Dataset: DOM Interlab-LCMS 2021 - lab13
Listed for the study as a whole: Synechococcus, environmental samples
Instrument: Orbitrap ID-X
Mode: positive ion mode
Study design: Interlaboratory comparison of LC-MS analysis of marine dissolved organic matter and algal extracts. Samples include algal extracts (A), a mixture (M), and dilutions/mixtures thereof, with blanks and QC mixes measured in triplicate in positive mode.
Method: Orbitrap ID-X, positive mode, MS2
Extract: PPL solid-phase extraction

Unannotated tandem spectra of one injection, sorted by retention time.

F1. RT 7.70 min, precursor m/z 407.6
# ++++ (above 50% of base peak)
329.5, 373.5, 391.5, 391.6, 407.5, 407.6
# +++ (20-50%)
173.5, 269.4, 347.5, 373.5, 375.5, 376.5, 389.5, 407.7

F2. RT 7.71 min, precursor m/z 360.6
# ++++ (above 50% of base peak)
172.3, 360.6
# +++ (20-50%)
95.2, 123.2, 140.2, 155.3, 158.3, 190.3
# ++ (5-20%)
81.2, 98.2, 112.2, 173.3, 324.6, 342.6

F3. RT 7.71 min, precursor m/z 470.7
# ++++ (above 50% of base peak)
375.5, 403.5, 421.6, 435.6, 435.6, 453.6
# +++ (20-50%)
343.5, 357.5, 389.5, 393.5, 407.6, 417.6, 417.6, 470.7

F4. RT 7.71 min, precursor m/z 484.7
# ++++ (above 50% of base peak)
417.6, 435.6, 449.6, 467.7
# +++ (20-50%)
357.5, 389.5, 403.6, 421.6, 431.6, 431.6, 435.6, 449.6, 449.7, 450.6

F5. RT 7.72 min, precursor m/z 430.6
# ++++ (above 50% of base peak)
335.5, 363.5, 381.5, 395.6
# +++ (20-50%)
303.4, 317.5, 335.4, 345.5, 349.5, 363.5, 377.5, 381.5, 395.5, 413.6

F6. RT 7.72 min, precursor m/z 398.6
# ++++ (above 50% of base peak)
303.4, 331.4, 349.5, 363.5, 381.5
# +++ (20-50%)
131.2, 261.4, 289.4, 317.5, 321.5, 335.5, 363.5, 381.6, 398.6

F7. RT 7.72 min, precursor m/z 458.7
# ++++ (above 50% of base peak)
363.5, 391.5, 409.6, 423.6, 441.6
# +++ (20-50%)
303.4, 331.4, 345.5, 373.5, 377.5, 381.5, 395.6, 405.6, 423.6

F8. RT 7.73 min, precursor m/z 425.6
# ++++ (above 50% of base peak)
391.5, 391.6, 409.6, 409.6
# +++ (20-50%)
331.5, 345.5, 347.5, 349.5, 359.5, 363.5, 373.5, 377.5, 377.5, 408.6

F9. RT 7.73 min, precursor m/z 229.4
# ++++ (above 50% of base peak)
111.2, 119.2, 133.2, 137.2, 139.2, 161.3, 171.3, 179.3
# +++ (20-50%)
83.2, 93.2, 95.2, 97.2, 155.3, 165.3

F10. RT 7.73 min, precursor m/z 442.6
# ++++ (above 50% of base peak)
349.5, 377.5, 395.5, 409.6, 409.6, 427.6
# +++ (20-50%)
317.4, 331.5, 335.4, 363.5, 367.5, 377.5, 381.5, 391.6

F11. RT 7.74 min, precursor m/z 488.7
# ++++ (above 50% of base peak)
375.5, 393.5, 421.6, 439.6, 453.6
# +++ (20-50%)
301.4, 333.5, 361.5, 403.5, 421.6, 435.6, 435.6, 453.7, 454.6

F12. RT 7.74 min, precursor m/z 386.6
# ++++ (above 50% of base peak)
263.4, 291.4, 319.4, 337.5, 351.5, 351.5, 369.5
# +++ (20-50%)
231.3, 245.4, 259.4, 305.4, 309.4, 319.5, 323.5

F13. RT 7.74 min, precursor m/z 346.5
# ++++ (above 50% of base peak)
149.2, 167.2, 247.3, 279.4
# +++ (20-50%)
107.2, 153.2, 181.3, 205.3, 265.4, 311.5, 346.5
# ++ (5-20%)
121.2, 219.3, 346.6

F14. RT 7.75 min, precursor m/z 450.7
# ++++ (above 50% of base peak)
450.7
# +++ (20-50%)
415.6, 433.6
# ++ (5-20%)
355.5, 369.5, 373.5, 373.5, 387.6, 397.6, 401.6, 419.6, 433.6, 450.6, 450.7

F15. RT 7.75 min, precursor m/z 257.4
# ++++ (above 50% of base peak)
101.2, 111.2, 113.2, 129.2, 137.2, 137.2, 161.3, 165.3, 179.3, 207.3
# +++ (20-50%)
119.2, 189.3, 223.4, 225.3

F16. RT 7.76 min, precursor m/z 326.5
# ++++ (above 50% of base peak)
234.4, 290.5, 326.5
# +++ (20-50%)
101.2, 178.2, 198.3, 309.4
# ++ (5-20%)
189.3, 231.3, 249.4, 254.5, 263.4, 277.4, 291.4

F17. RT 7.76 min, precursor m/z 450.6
# ++++ (above 50% of base peak)
450.7
# +++ (20-50%)
415.6, 433.6
# ++ (5-20%)
355.5, 369.5, 373.5, 373.5, 387.6, 401.6, 415.6, 418.6, 419.6, 433.6, 450.6

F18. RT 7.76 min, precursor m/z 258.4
# ++++ (above 50% of base peak)
113.2
# +++ (20-50%)
111.2, 223.4, 241.4
# ++ (5-20%)
121.2, 177.3, 195.3, 205.3
# + (below 5%)
85.1, 125.2, 159.3, 173.5, 258.4, 258.5

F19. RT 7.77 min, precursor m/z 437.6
# ++++ (above 50% of base peak)
359.5, 403.5, 403.6, 421.6, 421.6, 437.6
# +++ (20-50%)
299.4, 343.5, 357.5, 385.5, 387.5, 406.6, 420.6, 437.6

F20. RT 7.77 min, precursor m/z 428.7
# ++++ (above 50% of base peak)
428.7
# ++ (5-20%)
252.4, 333.5, 361.5, 379.5, 392.7, 393.5, 393.6, 411.6
# + (below 5%)
273.4, 287.4, 319.4, 351.5, 365.5

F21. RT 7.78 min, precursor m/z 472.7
# ++++ (above 50% of base peak)
347.5, 361.5, 365.5, 379.5, 389.5, 393.5, 407.5, 407.6, 411.6, 421.6, 425.6, 425.6, 439.6, 439.6

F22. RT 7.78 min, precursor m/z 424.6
# ++++ (above 50% of base peak)
389.5, 407.6, 424.6
# +++ (20-50%)
287.4, 301.4, 329.5, 347.5, 357.5, 361.5, 371.5, 375.5, 407.5, 424.6, 424.7

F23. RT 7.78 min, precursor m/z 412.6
# ++++ (above 50% of base peak)
317.5, 363.5, 377.5, 395.6
# +++ (20-50%)
271.4, 299.4, 331.5, 335.5, 345.5, 349.5, 359.5, 395.5, 412.6, 412.7

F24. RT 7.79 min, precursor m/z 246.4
# ++++ (above 50% of base peak)
97.2, 101.1, 151.3, 179.3
# +++ (20-50%)
55.1, 107.2, 115.2, 119.2, 133.2, 137.2, 161.3, 169.3, 197.3
# ++ (5-20%)
91.1

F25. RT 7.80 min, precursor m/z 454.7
# ++++ (above 50% of base peak)
359.5, 387.5, 405.6, 419.6, 437.6
# +++ (20-50%)
341.5, 345.5, 373.5, 377.5, 391.6, 401.6, 419.6, 437.6, 454.7

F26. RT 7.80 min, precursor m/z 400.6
# ++++ (above 50% of base peak)
247.3, 275.4, 279.4, 293.4, 307.4, 325.5, 335.4, 339.5, 353.5, 367.5, 367.5, 385.5
# +++ (20-50%)
265.4, 335.5

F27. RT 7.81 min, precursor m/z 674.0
# ++++ (above 50% of base peak)
674.0
# +++ (20-50%)
585.9
# ++ (5-20%)
173.5, 176.3, 586.9
# + (below 5%)
109.2, 167.2, 177.3, 206.3, 234.3, 529.7, 607.8, 656.9, 674.0

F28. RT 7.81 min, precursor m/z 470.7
# ++++ (above 50% of base peak)
377.5, 405.6, 423.6, 437.6, 455.6
# +++ (20-50%)
345.5, 359.5, 363.5, 377.5, 387.5, 419.6, 423.5, 437.6, 438.6

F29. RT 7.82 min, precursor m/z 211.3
# ++++ (above 50% of base peak)
109.2, 135.2, 147.3, 193.3
# +++ (20-50%)
81.2, 85.1, 105.2, 107.2, 119.2, 149.2, 151.3, 165.3, 175.3, 211.3

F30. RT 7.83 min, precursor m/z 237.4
# ++++ (above 50% of base peak)
237.4
# +++ (20-50%)
159.3, 163.2, 177.3
# ++ (5-20%)
93.2, 107.2, 109.2, 131.2, 135.2, 149.2, 177.3, 181.3, 219.4, 237.3

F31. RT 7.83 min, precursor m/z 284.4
# ++++ (above 50% of base peak)
224.4
# +++ (20-50%)
164.3, 221.3, 267.4
# ++ (5-20%)
147.2, 150.2, 175.2, 186.3, 192.3, 193.3, 207.3, 249.4, 267.4, 284.6

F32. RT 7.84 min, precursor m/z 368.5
# ++++ (above 50% of base peak)
231.3, 291.4, 319.4, 333.5, 351.5, 351.5, 368.7
# +++ (20-50%)
273.4, 277.4, 305.4, 333.5, 336.5, 368.5, 368.5

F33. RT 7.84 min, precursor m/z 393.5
# ++++ (above 50% of base peak)
359.5, 377.5, 393.5
# +++ (20-50%)
255.4, 273.4, 287.4, 299.4, 315.4, 315.5, 331.5, 333.5, 361.5, 362.5, 393.6

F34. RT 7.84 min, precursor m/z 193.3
# ++++ (above 50% of base peak)
147.3, 193.3
# +++ (20-50%)
91.1, 105.2, 119.2, 135.2, 175.3
# ++ (5-20%)
81.2, 83.1, 109.2, 131.2, 133.2, 149.2, 165.3

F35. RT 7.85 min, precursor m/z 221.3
# ++++ (above 50% of base peak)
149.2
# +++ (20-50%)
221.3
# ++ (5-20%)
105.2, 119.2, 120.2, 121.2, 133.2, 147.2, 161.3, 173.5, 175.3, 180.3, 203.3, 221.4

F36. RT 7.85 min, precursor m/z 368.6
# ++++ (above 50% of base peak)
231.3, 245.4, 273.4, 291.4, 305.4, 319.4, 333.5, 333.5, 336.5, 337.5, 351.5, 351.5, 368.5, 368.7

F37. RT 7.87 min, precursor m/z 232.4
# ++++ (above 50% of base peak)
137.2, 165.3
# +++ (20-50%)
197.3
# ++ (5-20%)
95.2, 109.2, 119.2, 123.2, 169.3, 183.3, 201.3, 215.3, 232.3
# + (below 5%)
147.2, 155.3

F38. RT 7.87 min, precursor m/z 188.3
# ++++ (above 50% of base peak)
146.2
# +++ (20-50%)
174.2, 188.3
# ++ (5-20%)
128.2
# + (below 5%)
110.2, 147.2, 160.2, 173.5, 188.3

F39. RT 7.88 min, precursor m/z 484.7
# ++++ (above 50% of base peak)
389.5, 417.6, 435.6, 449.6, 467.7
# +++ (20-50%)
357.5, 371.5, 403.6, 421.6, 431.6, 435.6, 449.6, 449.7, 450.6

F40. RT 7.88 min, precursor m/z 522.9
# ++++ (above 50% of base peak)
522.9
# +++ (20-50%)
110.2
# ++ (5-20%)
173.5, 416.7, 434.8, 435.8, 469.7, 473.7, 487.7, 504.8, 505.7, 505.8, 522.7, 522.8

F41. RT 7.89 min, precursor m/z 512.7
# ++++ (above 50% of base peak)
445.6, 477.6, 477.7, 480.7, 495.7
# +++ (20-50%)
417.6, 445.6, 459.6, 459.7, 463.6, 478.7, 481.7, 481.8, 496.7

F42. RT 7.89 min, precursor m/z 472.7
# ++++ (above 50% of base peak)
379.5, 407.5, 407.6, 425.6, 439.6, 439.6
# +++ (20-50%)
347.5, 347.5, 361.5, 365.5, 389.5, 393.5, 421.6, 425.6

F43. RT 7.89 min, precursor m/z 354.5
# ++++ (above 50% of base peak)
277.4, 319.5, 337.5, 337.5
# +++ (20-50%)
217.3, 231.3, 259.4, 277.4, 291.4, 291.4, 305.4, 305.4, 322.4, 354.6

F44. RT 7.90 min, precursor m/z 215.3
# ++++ (above 50% of base peak)
137.2, 165.3
# +++ (20-50%)
95.2, 109.2, 123.2, 197.3
# ++ (5-20%)
67.1, 93.2, 119.2, 147.2, 155.3, 169.3, 183.3
# + (below 5%)
105.2

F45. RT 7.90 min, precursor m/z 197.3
# ++++ (above 50% of base peak)
123.2, 137.2, 165.3
# +++ (20-50%)
197.3
# ++ (5-20%)
67.1, 93.2, 95.2, 105.2, 109.2, 119.2, 147.2
# + (below 5%)
55.1, 81.2, 109.2

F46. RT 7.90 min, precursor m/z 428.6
# ++++ (above 50% of base peak)
333.5, 351.5, 361.5, 365.5, 379.5, 393.5, 393.6, 411.6
# +++ (20-50%)
273.4, 287.4, 315.4, 319.4, 347.5, 428.6

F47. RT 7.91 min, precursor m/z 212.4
# ++++ (above 50% of base peak)
69.1, 149.3, 166.3, 212.4
# +++ (20-50%)
55.1, 57.1, 81.2, 83.2, 93.2, 95.1, 97.2, 107.2, 173.5, 194.3

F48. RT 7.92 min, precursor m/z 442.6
# ++++ (above 50% of base peak)
347.5, 375.5, 393.5, 407.6, 425.6
# +++ (20-50%)
315.4, 329.5, 361.5, 365.5, 379.6, 389.5, 393.5, 407.5, 425.6

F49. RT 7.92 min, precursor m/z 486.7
# ++++ (above 50% of base peak)
393.5, 421.6, 439.6, 453.6
# +++ (20-50%)
361.5, 375.5, 379.5, 403.5, 407.5, 421.6, 435.6, 435.6, 453.7, 454.6

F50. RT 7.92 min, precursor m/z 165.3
# ++++ (above 50% of base peak)
137.2
# +++ (20-50%)
165.3
# ++ (5-20%)
67.1, 81.2, 95.2, 109.2, 119.2
# + (below 5%)
55.1, 79.1, 91.1, 93.2, 95.1, 109.2, 123.2

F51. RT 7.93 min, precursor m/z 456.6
# ++++ (above 50% of base peak)
361.5, 389.5, 389.5, 407.5, 407.6, 421.6, 421.6, 439.6, 439.6
# +++ (20-50%)
361.5, 379.5, 393.5, 403.6, 456.6

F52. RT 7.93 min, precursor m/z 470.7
# ++++ (above 50% of base peak)
375.5, 403.5, 421.6, 435.6, 435.6, 453.6
# +++ (20-50%)
357.5, 361.5, 389.5, 393.5, 403.6, 407.6, 417.6, 453.7

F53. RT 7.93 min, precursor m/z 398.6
# ++++ (above 50% of base peak)
303.4, 321.5, 331.4, 349.5, 363.5, 363.5, 381.5
# +++ (20-50%)
243.3, 275.4, 289.4, 317.5, 335.5, 345.5, 381.6

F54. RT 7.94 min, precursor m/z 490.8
# ++++ (above 50% of base peak)
490.8
# +++ (20-50%)
110.2, 472.8
# ++ (5-20%)
416.7, 473.8
# + (below 5%)
111.2, 173.5, 395.5, 417.7, 423.6, 441.6, 454.7, 462.8, 490.7

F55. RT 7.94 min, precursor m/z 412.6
# ++++ (above 50% of base peak)
317.5, 363.5, 377.5, 395.6
# +++ (20-50%)
257.4, 299.4, 303.4, 331.5, 335.5, 345.5, 349.5, 359.5, 395.5, 412.6

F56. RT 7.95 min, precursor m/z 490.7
# ++++ (above 50% of base peak)
490.8
# +++ (20-50%)
110.2, 472.8
# ++ (5-20%)
416.7, 473.8
# + (below 5%)
93.2, 111.2, 417.7, 444.8, 454.7, 455.6, 462.8, 473.6, 473.7

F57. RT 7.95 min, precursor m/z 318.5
# ++++ (above 50% of base peak)
251.4, 265.4, 318.6
# +++ (20-50%)
191.3, 205.3, 209.3, 223.4, 233.3, 241.3, 259.4, 259.4, 269.4, 318.5, 318.6

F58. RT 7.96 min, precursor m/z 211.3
# ++++ (above 50% of base peak)
95.1
# +++ (20-50%)
137.2, 151.3, 179.3
# ++ (5-20%)
71.1, 79.1, 83.1, 91.1, 93.2, 97.2, 105.2, 119.2, 133.2, 161.3

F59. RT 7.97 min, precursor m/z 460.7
# ++++ (above 50% of base peak)
406.7, 460.7
# +++ (20-50%)
424.7
# ++ (5-20%)
98.2, 254.5, 333.5, 375.5, 393.5, 407.6, 407.7, 411.5, 411.6, 425.6, 425.6

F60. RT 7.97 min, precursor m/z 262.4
# ++++ (above 50% of base peak)
155.2
# +++ (20-50%)
167.3, 213.3
# ++ (5-20%)
93.2, 109.2, 111.2, 127.2, 153.2, 163.2, 171.3, 195.3, 227.4
# + (below 5%)
125.2, 135.2

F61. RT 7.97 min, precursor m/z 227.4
# ++++ (above 50% of base peak)
167.3
# +++ (20-50%)
121.2, 139.2, 149.2
# ++ (5-20%)
55.1, 81.2, 83.1, 93.2, 95.2, 97.2, 107.2, 111.2, 167.2, 195.3

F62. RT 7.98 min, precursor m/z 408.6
# ++++ (above 50% of base peak)
408.6
# ++ (5-20%)
313.5, 331.5, 345.5, 359.5, 373.5, 391.5, 391.6, 408.6, 408.6
# + (below 5%)
299.4, 327.5, 331.4, 341.5

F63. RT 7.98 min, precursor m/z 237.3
# ++++ (above 50% of base peak)
123.2, 177.3, 205.3, 237.4
# +++ (20-50%)
109.2, 131.2, 135.2, 149.2, 163.3, 173.5, 219.4, 237.3
# ++ (5-20%)
117.2, 163.2

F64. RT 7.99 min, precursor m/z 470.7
# ++++ (above 50% of base peak)
377.5, 405.6, 423.6, 437.6, 455.6
# +++ (20-50%)
345.5, 359.5, 363.5, 387.5, 391.6, 419.6, 423.5, 437.6, 438.6

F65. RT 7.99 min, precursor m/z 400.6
# ++++ (above 50% of base peak)
247.3, 275.4, 293.4, 307.4, 325.5, 335.4, 335.5, 339.5, 353.5, 367.5, 367.5, 385.5
# +++ (20-50%)
219.3, 279.4

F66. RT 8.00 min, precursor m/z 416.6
# ++++ (above 50% of base peak)
321.5, 349.5, 367.5, 381.5, 399.6
# +++ (20-50%)
261.4, 289.4, 293.4, 303.4, 307.4, 335.4, 339.5, 353.5, 416.7

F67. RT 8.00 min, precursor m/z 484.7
# ++++ (above 50% of base peak)
419.5, 419.6, 433.6, 437.6, 437.6, 451.6, 451.6, 469.7
# +++ (20-50%)
359.5, 391.5, 391.6, 401.6, 452.6, 469.6

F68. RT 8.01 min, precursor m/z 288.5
# ++++ (above 50% of base peak)
133.2, 193.3, 221.3, 239.4
# +++ (20-50%)
137.2, 157.3, 175.3, 203.3
# ++ (5-20%)
109.2, 111.2, 131.2, 147.3, 253.4, 271.4

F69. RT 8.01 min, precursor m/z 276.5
# ++++ (above 50% of base peak)
163.3, 195.3, 209.3
# +++ (20-50%)
111.2, 121.2, 125.2, 135.3, 181.3, 191.3, 241.4
# ++ (5-20%)
67.1, 85.1, 145.2, 227.4

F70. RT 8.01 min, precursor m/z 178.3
# ++++ (above 50% of base peak)
55.1, 178.3, 178.3
# +++ (20-50%)
57.1, 83.2, 97.2, 137.2, 178.3
# ++ (5-20%)
55.1, 67.1, 86.1, 93.1, 109.2, 125.2

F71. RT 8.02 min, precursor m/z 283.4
# ++++ (above 50% of base peak)
107.2, 113.2, 181.3, 223.4, 225.3, 265.4, 283.4
# +++ (20-50%)
123.2, 163.2, 181.3, 191.3, 205.3, 207.3, 223.3

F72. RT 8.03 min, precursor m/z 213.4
# ++++ (above 50% of base peak)
119.2, 135.3, 177.3, 195.3
# +++ (20-50%)
81.2, 93.2, 107.2, 109.2, 135.2, 149.3, 153.2, 159.3
# ++ (5-20%)
95.2, 133.2

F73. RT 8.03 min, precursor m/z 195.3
# ++++ (above 50% of base peak)
93.2, 119.2, 135.3, 177.3, 195.3
# +++ (20-50%)
67.1, 81.2, 107.2, 121.2, 121.2, 133.2, 135.2, 137.2, 159.3

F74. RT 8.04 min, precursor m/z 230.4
# ++++ (above 50% of base peak)
114.2
# +++ (20-50%)
195.3, 199.1
# ++ (5-20%)
57.1, 69.1, 119.2, 129.2, 135.3, 146.3, 177.3, 213.4
# + (below 5%)
107.2, 149.3, 159.3

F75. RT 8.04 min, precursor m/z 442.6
# ++++ (above 50% of base peak)
347.5, 375.5, 393.5, 407.6, 410.6, 425.6
# +++ (20-50%)
333.5, 365.5, 379.6, 389.5, 393.5, 407.5, 425.6, 442.7

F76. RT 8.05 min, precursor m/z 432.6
# ++++ (above 50% of base peak)
277.4, 305.4, 319.4, 323.4, 337.5, 365.5, 383.5, 397.5, 432.7
# +++ (20-50%)
291.4, 351.5, 355.5, 365.5, 397.6

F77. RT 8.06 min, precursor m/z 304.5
# ++++ (above 50% of base peak)
237.3
# +++ (20-50%)
163.2, 177.3, 195.3
# ++ (5-20%)
121.2, 149.2, 181.3, 205.3, 209.3, 223.3, 238.4, 255.4, 269.4
# + (below 5%)
193.3

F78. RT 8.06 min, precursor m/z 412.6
# ++++ (above 50% of base peak)
317.5, 363.5, 377.5, 395.6
# +++ (20-50%)
289.4, 299.4, 303.4, 331.5, 335.5, 345.5, 349.5, 359.5, 395.5, 412.6

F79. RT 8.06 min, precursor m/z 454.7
# ++++ (above 50% of base peak)
387.5, 405.6, 419.6, 437.6
# +++ (20-50%)
341.5, 345.5, 359.5, 373.5, 377.5, 391.6, 401.6, 419.6, 437.6, 454.7

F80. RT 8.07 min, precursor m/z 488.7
# ++++ (above 50% of base peak)
361.5, 393.5, 421.6, 439.6, 453.6, 488.8
# +++ (20-50%)
333.5, 375.5, 379.5, 403.5, 407.5, 421.6, 435.6, 453.7

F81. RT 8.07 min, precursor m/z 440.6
# ++++ (above 50% of base peak)
408.6
# +++ (20-50%)
391.5, 405.6, 405.6, 423.6, 440.7
# ++ (5-20%)
345.5, 363.5, 373.5, 377.5, 391.6, 409.6, 423.6, 440.6

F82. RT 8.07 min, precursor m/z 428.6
# ++++ (above 50% of base peak)
335.5, 363.5, 381.5, 395.6, 413.6
# +++ (20-50%)
303.4, 317.5, 321.5, 335.4, 349.5, 353.5, 367.5, 377.5, 381.5

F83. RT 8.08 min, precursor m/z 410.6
# ++++ (above 50% of base peak)
361.5, 375.5, 375.6, 393.5, 410.6, 410.7
# +++ (20-50%)
315.4, 333.5, 343.5, 347.5, 361.5, 379.5, 393.6, 410.6

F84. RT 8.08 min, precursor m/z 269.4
# ++++ (above 50% of base peak)
203.3, 221.3, 239.4
# +++ (20-50%)
161.3, 175.3, 179.3, 193.3
# ++ (5-20%)
105.2, 109.2, 119.2, 133.2, 157.3, 179.2, 239.3

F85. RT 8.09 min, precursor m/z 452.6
# ++++ (above 50% of base peak)
403.5, 417.6, 417.6, 435.6, 435.6, 452.6
# +++ (20-50%)
357.5, 375.5, 385.5, 389.5, 389.6, 399.6, 403.6, 452.7

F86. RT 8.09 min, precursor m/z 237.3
# ++++ (above 50% of base peak)
179.3, 221.3
# +++ (20-50%)
133.2, 161.3, 175.3, 193.3, 203.3
# ++ (5-20%)
81.2, 95.2, 97.2, 105.2, 119.2, 179.2, 207.3

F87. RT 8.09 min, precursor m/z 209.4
# ++++ (above 50% of base peak)
109.2
# ++ (5-20%)
67.1, 69.1, 81.2, 107.2, 121.2, 127.2, 149.3, 191.3
# + (below 5%)
71.1, 93.2, 135.2, 149.2, 209.4

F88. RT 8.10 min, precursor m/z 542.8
# ++++ (above 50% of base peak)
475.6, 493.7, 507.7, 507.7
# +++ (20-50%)
429.6, 447.6, 461.6, 475.7, 476.6, 489.7, 489.7, 494.7, 508.7, 525.7

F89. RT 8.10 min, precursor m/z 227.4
# ++++ (above 50% of base peak)
109.2
# +++ (20-50%)
121.2, 133.2, 149.3
# ++ (5-20%)
67.1, 71.1, 81.2, 93.2, 107.2, 127.2, 173.3, 191.3, 195.3, 209.4

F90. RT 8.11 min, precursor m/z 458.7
# ++++ (above 50% of base peak)
363.5, 391.5, 409.6, 423.6, 423.6, 441.6
# +++ (20-50%)
303.4, 331.4, 345.5, 349.5, 377.5, 381.5, 391.6, 395.6

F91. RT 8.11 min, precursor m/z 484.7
# ++++ (above 50% of base peak)
389.5, 417.6, 435.6, 449.6, 449.7, 467.7
# +++ (20-50%)
200.3, 329.5, 371.5, 403.6, 421.6, 431.6, 450.6, 484.7
